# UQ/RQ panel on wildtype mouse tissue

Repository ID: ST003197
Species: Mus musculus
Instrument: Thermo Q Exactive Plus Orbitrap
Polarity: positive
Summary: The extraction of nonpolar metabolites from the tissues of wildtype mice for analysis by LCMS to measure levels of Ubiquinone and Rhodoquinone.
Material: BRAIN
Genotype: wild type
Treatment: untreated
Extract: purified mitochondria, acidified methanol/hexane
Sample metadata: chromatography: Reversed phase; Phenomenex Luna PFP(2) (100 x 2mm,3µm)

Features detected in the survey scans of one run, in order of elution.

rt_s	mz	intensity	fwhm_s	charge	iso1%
304	719.547	2.3e4	38	2	65
305	761.586	1.0e5	7	1	56
305	674.632	1.0e5	6	1	50
305	740.646	9.6e4	6	-	-
305	771.616	6.9e4	2	-	-
305	745.600	6.9e4	5	-	-
305	962.788	5.4e4	16	-	-
305	933.683	4.0e4	8	-	-
305	656.525	3.9e4	7	-	-
305	654.636	3.9e4	8	1	40
305	963.805	3.6e4	9	-	-
305	655.522	3.3e4	5	-	-
305	768.683	3.0e4	4	-	-
305	934.207	2.8e4	6	-	-
305	797.640	8.5e4	2	1	63
305	763.602	6.2e4	5	-	-
305	729.602	6.1e4	3	-	-
305	767.664	5.9e4	6	-	-
305	793.707	5.2e4	3	-	-
305	911.746	4.5e4	5	-	-
305	968.774	4.0e4	7	-	-
305	892.690	2.9e4	9	-	-
305	734.698	2.9e4	33	-	-
306	758.663	1.1e5	4	1	58
306	787.615	6.7e4	6	-	-
306	915.729	5.6e4	9	-	-
306	937.792	5.0e4	6	-	-
306	939.783	4.2e4	3	-	-
306	732.675	4.0e4	5	1	60
306	854.719	2.9e4	5	-	-
306	834.234	2.7e4	5	1	74
306	855.176	2.4e4	6	-	-
307	902.698	6.7e4	13	-	-
307	883.703	6.2e4	14	-	-
307	896.725	6.0e4	7	-	-
307	833.599	5.6e4	4	-	-
307	922.752	4.5e4	7	-	-
307	907.635	3.6e4	13	1	49
307	968.758	3.6e4	5	-	-
307	861.475	3.5e4	7	-	-
